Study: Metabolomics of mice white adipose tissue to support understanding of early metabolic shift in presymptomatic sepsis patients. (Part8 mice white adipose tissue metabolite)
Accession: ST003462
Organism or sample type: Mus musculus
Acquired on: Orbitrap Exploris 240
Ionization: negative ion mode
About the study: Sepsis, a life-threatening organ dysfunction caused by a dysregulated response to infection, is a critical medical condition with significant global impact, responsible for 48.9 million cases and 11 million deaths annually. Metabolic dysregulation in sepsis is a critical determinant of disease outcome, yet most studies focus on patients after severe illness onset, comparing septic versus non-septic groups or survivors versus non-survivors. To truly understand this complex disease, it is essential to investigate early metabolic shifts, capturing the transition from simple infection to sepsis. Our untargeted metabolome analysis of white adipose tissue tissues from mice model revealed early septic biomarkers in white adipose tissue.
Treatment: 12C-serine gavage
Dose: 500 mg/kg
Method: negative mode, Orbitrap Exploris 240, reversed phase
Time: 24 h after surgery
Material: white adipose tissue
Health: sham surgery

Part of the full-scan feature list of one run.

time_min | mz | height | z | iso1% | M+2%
8.49 | 538.801 | 3.7e4 | - | - | -
8.49 | 403.850 | 3.5e4 | - | - | -
8.49 | 488.090 | 3.4e4 | - | - | -
8.49 | 218.952 | 3.3e4 | - | - | -
8.50 | 223.901 | 1.2e5 | - | - | -
8.50 | 387.287 | 7.9e4 | - | - | -
8.50 | 102.934 | 7.3e4 | - | - | -
8.50 | 311.223 | 7.2e4 | - | - | -
8.50 | 505.801 | 4.6e4 | - | - | -
8.50 | 251.938 | 3.8e4 | - | - | -
8.50 | 184.890 | 3.6e4 | - | - | -
8.50 | 274.960 | 3.5e4 | - | - | -
8.50 | 124.891 | 3.3e4 | - | - | -
8.51 | 130.936 | 1.3e5 | - | - | -
8.51 | 186.904 | 1.2e5 | - | - | -
8.51 | 114.918 | 1.1e5 | - | - | -
8.51 | 230.843 | 1.1e5 | - | - | -
8.51 | 190.934 | 7.1e4 | - | - | -
8.51 | 191.860 | 6.5e4 | - | - | -
8.51 | 175.962 | 4.2e4 | - | - | -
8.51 | 174.951 | 4.0e4 | - | - | -
8.51 | 165.894 | 3.3e4 | - | - | -
8.51 | 134.988 | 3.2e4 | - | - | -
8.51 | 324.846 | 3.1e4 | - | - | -
8.51 | 397.138 | 2.9e4 | - | - | -
8.52 | 517.968 | 1.1e5 | - | - | -
8.52 | 205.883 | 6.2e4 | - | - | -
8.52 | 514.893 | 5.0e4 | - | - | -
8.52 | 822.726 | 3.0e4 | - | - | -
8.52 | 535.807 | 2.7e4 | - | - | -
8.53 | 602.793 | 1.1e5 | - | - | -
8.53 | 401.123 | 9.8e4 | - | - | -
8.53 | 174.908 | 8.2e4 | - | - | -
8.53 | 670.780 | 7.9e4 | - | - | -
8.53 | 615.041 | 6.8e4 | - | - | -
8.53 | 446.906 | 4.9e4 | - | - | -
8.53 | 155.897 | 4.9e4 | - | - | -
8.53 | 327.906 | 4.2e4 | - | - | -
8.53 | 860.678 | 3.6e4 | - | - | -
8.53 | 240.855 | 3.2e4 | - | - | -
8.53 | 189.940 | 3.2e4 | - | - | -
8.53 | 495.792 | 2.7e4 | - | - | -
8.54 | 484.834 | 4.9e4 | - | - | -
8.54 | 224.909 | 4.7e4 | - | - | -
8.54 | 119.033 | 3.8e4 | - | - | -
8.54 | 216.871 | 3.6e4 | - | - | -
8.54 | 557.813 | 3.4e4 | - | - | -
8.54 | 233.890 | 3.4e4 | - | - | -
8.55 | 247.902 | 7.8e4 | - | - | -
8.55 | 271.893 | 7.5e4 | - | - | -
8.55 | 592.836 | 6.5e4 | - | - | -
8.55 | 305.860 | 4.1e4 | - | - | -
8.55 | 104.929 | 3.9e4 | - | - | -
8.55 | 766.696 | 2.7e4 | - | - | -
8.56 | 150.876 | 1.3e5 | - | - | -
8.56 | 223.901 | 1.0e5 | - | - | -
8.56 | 523.775 | 5.6e4 | - | - | -
8.56 | 214.880 | 3.7e4 | - | - | -
8.56 | 309.153 | 3.6e4 | - | - | -
8.56 | 105.017 | 3.4e4 | - | - | -
8.56 | 271.874 | 3.2e4 | - | - | -
8.56 | 186.114 | 2.7e4 | - | - | -
8.57 | 91.912 | 1.4e5 | - | - | -
8.57 | 245.887 | 7.6e4 | - | - | -
8.57 | 724.703 | 5.6e4 | - | - | -
8.57 | 324.881 | 5.2e4 | - | - | -
8.57 | 209.919 | 4.4e4 | - | - | -
8.57 | 295.882 | 4.3e4 | - | - | -
8.57 | 348.839 | 3.9e4 | - | - | -
8.57 | 121.923 | 3.5e4 | - | - | -
8.57 | 591.762 | 3.3e4 | - | - | -
8.57 | 181.907 | 3.0e4 | - | - | -
8.57 | 114.949 | 2.7e4 | - | - | -
8.58 | 131.951 | 7.4e4 | - | - | -
8.58 | 210.867 | 7.3e4 | - | - | -
8.58 | 382.131 | 7.0e4 | - | - | -
8.58 | 375.843 | 6.3e4 | - | - | -
8.58 | 433.128 | 5.8e4 | - | - | -
8.58 | 579.058 | 3.8e4 | - | - | -
8.58 | 223.951 | 3.5e4 | - | - | -
8.58 | 302.874 | 3.4e4 | - | - | -
8.58 | 576.862 | 2.6e4 | - | - | -
8.60 | 443.831 | 1.2e5 | - | - | -
8.60 | 511.071 | 7.7e4 | - | - | -
8.60 | 443.083 | 5.6e4 | - | - | -
8.60 | 647.046 | 4.2e4 | - | - | -
8.60 | 131.944 | 4.0e4 | - | - | -
8.60 | 690.749 | 3.6e4 | - | - | -
8.60 | 450.842 | 3.5e4 | - | - | -
8.61 | 240.872 | 1.2e5 | - | - | -
8.61 | 462.805 | 9.5e4 | - | - | -
8.61 | 656.715 | 7.8e4 | - | - | -
8.61 | 102.934 | 7.5e4 | - | - | -
8.61 | 178.911 | 6.3e4 | - | - | -
8.61 | 190.888 | 6.3e4 | - | - | -
8.61 | 184.856 | 4.9e4 | - | - | -
8.61 | 343.893 | 4.1e4 | - | - | -
8.61 | 611.717 | 3.5e4 | - | - | -
8.61 | 667.704 | 3.1e4 | - | - | -
8.61 | 477.778 | 3.1e4 | - | - | -
8.61 | 488.808 | 2.9e4 | - | - | -
8.62 | 123.878 | 1.1e5 | - | - | -
8.62 | 440.886 | 6.9e4 | - | - | -
8.62 | 478.777 | 6.0e4 | - | - | -
8.62 | 278.890 | 4.7e4 | - | - | -
8.62 | 496.790 | 3.7e4 | - | - | -
8.62 | 406.862 | 3.1e4 | - | - | -
8.63 | 159.897 | 1.4e5 | - | - | -
8.63 | 213.873 | 9.4e4 | - | - | -
8.63 | 484.790 | 9.1e4 | - | - | -
8.63 | 233.155 | 6.8e4 | - | - | -
8.63 | 281.903 | 6.8e4 | - | - | -
8.63 | 231.871 | 4.4e4 | - | - | -
8.63 | 541.824 | 4.3e4 | - | - | -
8.63 | 309.174 | 3.0e4 | - | - | -
8.63 | 228.897 | 2.7e4 | - | - | -
8.64 | 242.887 | 8.4e4 | - | - | -
8.64 | 688.752 | 6.9e4 | - | - | -
8.64 | 586.818 | 5.0e4 | - | - | -
8.64 | 172.909 | 5.0e4 | - | - | -
8.64 | 436.132 | 4.4e4 | - | - | -
8.64 | 188.888 | 4.2e4 | - | - | -
8.64 | 141.868 | 3.2e4 | - | - | -
8.64 | 324.846 | 2.9e4 | - | - | -
8.64 | 136.906 | 2.9e4 | - | - | -
8.64 | 276.896 | 2.7e4 | - | - | -
8.65 | 466.816 | 9.5e4 | - | - | -
8.65 | 102.933 | 9.1e4 | - | - | -
8.65 | 525.808 | 7.2e4 | - | - | -
8.65 | 146.931 | 6.0e4 | - | - | -
8.65 | 556.764 | 5.6e4 | - | - | -
8.65 | 93.909 | 4.6e4 | - | - | -
8.65 | 263.866 | 3.9e4 | - | - | -
8.65 | 227.902 | 3.8e4 | - | - | -
8.65 | 159.008 | 3.8e4 | - | - | -
8.65 | 159.887 | 3.6e4 | - | - | -
8.65 | 654.805 | 3.6e4 | - | - | -
8.65 | 285.853 | 2.9e4 | - | - | -
8.65 | 472.812 | 2.7e4 | - | - | -
8.66 | 161.850 | 1.3e5 | - | - | -
8.66 | 210.884 | 7.2e4 | - | - | -
8.66 | 212.882 | 6.4e4 | - | - | -
8.66 | 672.780 | 4.4e4 | - | - | -
8.66 | 679.704 | 3.2e4 | - | - | -
8.66 | 748.723 | 3.2e4 | - | - | -
8.66 | 176.949 | 3.1e4 | - | - | -
8.66 | 319.889 | 3.1e4 | - | - | -
8.66 | 357.922 | 3.1e4 | - | - | -
8.68 | 238.937 | 1.2e5 | - | - | -
8.68 | 163.897 | 8.6e4 | - | - | -
8.68 | 529.802 | 7.8e4 | - | - | -
8.68 | 216.864 | 7.3e4 | - | - | -
8.68 | 200.859 | 7.1e4 | - | - | -
8.68 | 283.856 | 6.2e4 | - | - | -
8.68 | 183.856 | 5.0e4 | - | - | -
8.68 | 165.844 | 4.9e4 | - | - | -
8.68 | 269.877 | 4.8e4 | - | - | -
8.68 | 171.879 | 4.5e4 | - | - | -
8.68 | 414.851 | 3.9e4 | - | - | -
8.68 | 390.872 | 3.9e4 | - | - | -
8.68 | 87.925 | 3.7e4 | - | - | -
8.68 | 669.750 | 3.7e4 | - | - | -
8.68 | 507.876 | 3.6e4 | - | - | -
8.68 | 793.690 | 3.4e4 | - | - | -
8.68 | 312.836 | 3.4e4 | - | - | -
8.68 | 594.838 | 2.9e4 | - | - | -
8.68 | 398.887 | 2.8e4 | - | - | -
8.69 | 458.161 | 8.9e4 | - | - | -
8.69 | 145.923 | 7.5e4 | - | - | -
8.69 | 136.902 | 6.7e4 | - | - | -
8.69 | 448.132 | 5.7e4 | - | - | -
8.69 | 193.857 | 5.3e4 | - | - | -
8.69 | 174.926 | 4.3e4 | - | - | -
8.69 | 284.878 | 3.9e4 | - | - | -
8.69 | 294.880 | 3.8e4 | - | - | -
8.69 | 157.863 | 3.1e4 | - | - | -
8.69 | 306.908 | 3.0e4 | - | - | -
8.69 | 130.939 | 2.7e4 | - | - | -
8.69 | 321.872 | 2.7e4 | - | - | -
8.71 | 173.909 | 8.7e4 | - | - | -
8.71 | 219.950 | 8.6e4 | - | - | -
8.71 | 497.849 | 4.8e4 | - | - | -
8.71 | 256.921 | 3.2e4 | - | - | -
8.71 | 488.779 | 3.0e4 | - | - | -
8.72 | 521.774 | 1.2e5 | - | - | -
8.72 | 222.950 | 7.4e4 | - | - | -
8.72 | 622.761 | 7.2e4 | - | - | -
8.72 | 538.827 | 3.6e4 | - | - | -
8.72 | 790.696 | 3.5e4 | - | - | -
8.72 | 673.743 | 3.3e4 | - | - | -
8.72 | 105.017 | 2.8e4 | - | - | -
8.73 | 223.901 | 1.2e5 | - | - | -
8.73 | 325.833 | 6.9e4 | - | - | -
8.73 | 330.899 | 3.7e4 | - | - | -
8.73 | 365.884 | 3.2e4 | - | - | -
8.74 | 388.874 | 1.4e5 | - | - | -
8.74 | 187.889 | 4.3e4 | - | - | -
8.74 | 257.920 | 4.2e4 | - | - | -
8.74 | 158.939 | 3.5e4 | - | - | -
8.74 | 660.824 | 3.3e4 | - | - | -
8.75 | 536.805 | 6.5e4 | - | - | -
8.75 | 165.933 | 4.9e4 | - | - | -
8.75 | 294.954 | 4.9e4 | - | - | -
8.75 | 738.767 | 4.8e4 | - | - | -
8.75 | 489.825 | 4.6e4 | - | - | -
8.75 | 407.879 | 3.6e4 | - | - | -
8.75 | 544.818 | 3.4e4 | - | - | -
8.75 | 573.789 | 3.1e4 | - | - | -
8.76 | 406.847 | 7.6e4 | - | - | -
8.76 | 163.978 | 4.8e4 | - | - | -
8.76 | 402.867 | 4.8e4 | - | - | -
8.76 | 143.932 | 4.1e4 | - | - | -
8.76 | 756.741 | 4.1e4 | - | - | -
8.77 | 147.942 | 2.7e4 | - | - | -
8.78 | 148.919 | 6.8e4 | - | - | -
8.78 | 412.192 | 5.8e4 | - | - | -
8.78 | 160.976 | 4.7e4 | - | - | -
8.79 | 549.202 | 1.3e5 | - | - | -
8.79 | 570.211 | 9.0e4 | - | - | -
8.79 | 353.200 | 6.0e4 | - | - | -
8.79 | 126.905 | 5.1e4 | - | - | -
8.80 | 455.313 | 1.3e5 | - | - | -
8.80 | 655.166 | 1.2e5 | - | - | -
8.80 | 694.214 | 1.2e5 | - | - | -
8.80 | 392.907 | 1.2e5 | - | - | -
8.80 | 574.145 | 1.0e5 | - | - | -
8.80 | 615.194 | 1.0e5 | - | - | -
8.80 | 203.074 | 9.9e4 | - | - | -
8.80 | 553.212 | 9.8e4 | - | - | -
8.80 | 695.212 | 9.5e4 | - | - | -
8.80 | 146.966 | 9.4e4 | - | - | -
8.80 | 726.151 | 9.3e4 | - | - | -
8.80 | 556.201 | 9.0e4 | - | - | -
8.80 | 114.329 | 8.4e4 | - | - | -
8.80 | 647.133 | 8.0e4 | - | - | -
8.80 | 562.182 | 7.7e4 | - | - | -
8.80 | 555.195 | 7.2e4 | - | - | -
8.80 | 118.993 | 7.0e4 | - | - | -
8.80 | 716.171 | 6.7e4 | - | - | -
8.80 | 187.098 | 5.5e4 | - | - | -
8.81 | 509.236 | 1.3e5 | - | - | -
8.81 | 143.952 | 1.2e5 | - | - | -
8.81 | 833.540 | 1.2e5 | - | - | -
8.81 | 93.957 | 1.2e5 | - | - | -
8.81 | 530.205 | 1.1e5 | - | - | -
8.81 | 572.147 | 1.1e5 | - | - | -
8.81 | 503.199 | 1.1e5 | - | - | -
8.81 | 551.198 | 9.5e4 | - | - | -
8.81 | 935.512 | 9.3e4 | 1 | 64 | -
8.81 | 948.484 | 9.2e4 | - | - | -
8.81 | 669.160 | 8.6e4 | - | - | -
8.81 | 501.275 | 8.4e4 | - | - | -
8.81 | 217.952 | 8.2e4 | - | - | -
8.81 | 737.148 | 7.8e4 | - | - | -
8.81 | 102.828 | 7.4e4 | - | - | -
8.81 | 340.203 | 6.9e4 | - | - | -
8.81 | 285.940 | 6.6e4 | - | - | -
8.81 | 666.227 | 5.9e4 | - | - | -
8.81 | 633.226 | 5.8e4 | - | - | -
8.81 | 141.936 | 5.1e4 | - | - | -
8.83 | 157.931 | 1.4e5 | - | - | -
8.83 | 761.198 | 1.3e5 | - | - | -
8.83 | 687.194 | 1.2e5 | - | - | -
8.83 | 677.461 | 1.1e5 | - | - | -
8.83 | 569.307 | 1.0e5 | - | - | -
8.83 | 293.178 | 7.9e4 | - | - | -
8.83 | 683.256 | 6.9e4 | - | - | -
8.83 | 574.225 | 6.8e4 | - | - | -
8.83 | 189.940 | 6.4e4 | - | - | -
8.83 | 186.934 | 5.8e4 | - | - | -
8.84 | 455.188 | 1.3e5 | - | - | -
8.84 | 393.250 | 1.0e5 | - | - | -
8.84 | 229.937 | 9.4e4 | - | - | -
8.84 | 248.922 | 8.1e4 | - | - | -
8.84 | 727.149 | 7.0e4 | - | - | -
8.84 | 611.155 | 6.8e4 | - | - | -
8.85 | 384.161 | 1.3e5 | - | - | -
8.85 | 692.203 | 1.3e5 | - | - | -
8.86 | 121.905 | 7.0e4 | - | - | -
8.86 | 158.939 | 5.5e4 | - | - | -
8.86 | 260.917 | 4.8e4 | - | - | -
8.86 | 83.931 | 4.6e4 | - | - | -
8.86 | 241.914 | 4.5e4 | - | - | -
8.87 | 394.152 | 1.2e5 | - | - | -
8.87 | 377.162 | 9.3e4 | - | - | -
8.87 | 445.149 | 6.5e4 | - | - | -
8.87 | 355.849 | 3.7e4 | - | - | -
8.87 | 321.872 | 3.6e4 | - | - | -
8.87 | 384.874 | 3.1e4 | - | - | -
8.87 | 539.825 | 3.0e4 | - | - | -
8.88 | 402.867 | 3.3e4 | - | - | -
8.89 | 295.882 | 3.9e4 | - | - | -
8.89 | 214.926 | 2.9e4 | - | - | -
8.90 | 463.890 | 3.3e4 | - | - | -
8.90 | 517.779 | 3.1e4 | - | - | -
8.90 | 477.779 | 2.8e4 | - | - | -
8.90 | 124.891 | 2.8e4 | - | - | -
8.91 | 219.950 | 8.2e4 | - | - | -
8.91 | 143.932 | 4.4e4 | - | - | -
8.91 | 573.789 | 4.2e4 | - | - | -
8.91 | 406.862 | 3.1e4 | - | - | -
8.91 | 538.826 | 2.9e4 | - | - | -
8.91 | 669.749 | 2.7e4 | - | - | -
8.92 | 348.839 | 4.4e4 | - | - | -
8.92 | 616.768 | 3.8e4 | - | - | -
8.92 | 602.765 | 3.2e4 | - | - | -
8.92 | 343.893 | 3.0e4 | - | - | -
8.92 | 324.908 | 2.8e4 | - | - | -
8.94 | 544.998 | 1.4e5 | - | - | -
8.94 | 530.024 | 9.0e4 | - | - | -
8.94 | 600.008 | 8.2e4 | - | - | -
8.94 | 119.033 | 4.0e4 | - | - | -
8.94 | 598.854 | 3.7e4 | - | - | -
8.94 | 480.811 | 3.4e4 | - | - | -
8.94 | 414.851 | 2.9e4 | - | - | -
8.94 | 299.824 | 2.7e4 | - | - | -
8.95 | 617.767 | 4.9e4 | - | - | -
8.95 | 237.873 | 4.7e4 | - | - | -
8.95 | 263.866 | 3.3e4 | - | - | -
8.95 | 216.870 | 3.2e4 | - | - | -
8.95 | 483.792 | 3.2e4 | - | - | -
8.95 | 333.864 | 3.1e4 | - | - | -
8.95 | 147.942 | 3.1e4 | - | - | -
8.95 | 257.906 | 2.8e4 | - | - | -
8.96 | 394.817 | 4.0e4 | - | - | -
8.96 | 188.888 | 4.0e4 | - | - | -
8.96 | 556.720 | 3.6e4 | - | - | -
8.96 | 209.919 | 3.5e4 | - | - | -
8.96 | 182.902 | 2.7e4 | - | - | -
8.97 | 223.901 | 1.2e5 | - | - | -
8.97 | 269.877 | 5.2e4 | - | - | -
8.97 | 262.858 | 3.8e4 | - | - | -
8.97 | 519.778 | 3.5e4 | - | - | -
8.97 | 671.017 | 3.3e4 | - | - | -
8.97 | 323.169 | 3.3e4 | - | - | -
8.97 | 793.691 | 3.2e4 | - | - | -
8.97 | 141.868 | 3.1e4 | - | - | -
8.97 | 171.886 | 3.0e4 | - | - | -
8.98 | 447.144 | 1.1e5 | - | - | -
8.98 | 457.099 | 1.1e5 | - | - | -
8.98 | 525.087 | 9.1e4 | - | - | -
8.98 | 195.874 | 8.5e4 | - | - | -
8.98 | 661.063 | 7.6e4 | - | - | -
8.98 | 306.908 | 3.8e4 | - | - | -
8.98 | 214.880 | 3.7e4 | - | - | -
8.98 | 603.030 | 3.2e4 | - | - | -
8.98 | 330.899 | 3.0e4 | - | - | -
8.99 | 396.146 | 8.9e4 | - | - | -
8.99 | 219.951 | 7.2e4 | - | - | -
8.99 | 593.074 | 6.4e4 | - | - | -
8.99 | 515.131 | 4.7e4 | - | - | -
8.99 | 756.740 | 3.6e4 | - | - | -
8.99 | 171.879 | 3.5e4 | - | - | -
8.99 | 174.865 | 3.5e4 | - | - | -
8.99 | 121.923 | 3.5e4 | - | - | -
8.99 | 271.874 | 3.0e4 | - | - | -
8.99 | 320.834 | 2.9e4 | - | - | -
8.99 | 611.718 | 2.8e4 | - | - | -
8.99 | 171.947 | 2.8e4 | - | - | -
9.00 | 673.742 | 4.8e4 | - | - | -
9.00 | 175.962 | 4.4e4 | - | - | -
9.00 | 739.004 | 3.8e4 | - | - | -
9.00 | 314.848 | 3.3e4 | - | - | -
9.00 | 167.924 | 2.7e4 | - | - | -
9.01 | 410.812 | 2.9e4 | - | - | -
9.02 | 219.950 | 9.2e4 | - | - | -
9.02 | 123.911 | 2.9e4 | - | - | -
9.02 | 134.988 | 2.7e4 | - | - | -
9.03 | 293.179 | 4.8e4 | - | - | -
9.03 | 592.763 | 2.7e4 | - | - | -
9.04 | 270.971 | 4.6e4 | - | - | -
9.04 | 402.867 | 4.1e4 | - | - | -
9.04 | 321.872 | 3.5e4 | - | - | -
9.04 | 193.997 | 2.8e4 | - | - | -
9.04 | 343.893 | 2.7e4 | - | - | -
9.05 | 398.072 | 1.1e5 | - | - | -
9.05 | 400.069 | 7.3e4 | - | - | -
9.05 | 186.934 | 3.6e4 | - | - | -
9.05 | 156.895 | 3.5e4 | - | - | -
9.07 | 418.130 | 1.3e5 | - | - | -
9.07 | 489.175 | 5.0e4 | - | - | -
9.07 | 496.790 | 4.1e4 | - | - | -
9.07 | 126.905 | 3.5e4 | - | - | -
9.07 | 530.792 | 3.5e4 | - | - | -
9.07 | 335.881 | 3.0e4 | - | - | -
9.08 | 482.138 | 1.3e5 | - | - | -
9.08 | 480.140 | 6.7e4 | - | - | -
9.08 | 593.100 | 5.7e4 | - | - | -
9.08 | 438.178 | 5.6e4 | - | - | -
9.08 | 383.220 | 5.2e4 | - | - | -
9.08 | 204.897 | 4.5e4 | - | - | -
9.08 | 203.074 | 4.4e4 | - | - | -
9.08 | 498.104 | 4.2e4 | - | - | -
9.08 | 256.868 | 4.1e4 | - | - | -
9.08 | 238.858 | 4.0e4 | - | - | -
9.08 | 490.169 | 3.9e4 | - | - | -
9.08 | 344.864 | 3.3e4 | - | - | -
9.08 | 117.000 | 3.3e4 | - | - | -
9.08 | 290.890 | 3.2e4 | - | - | -
9.08 | 403.849 | 3.1e4 | - | - | -
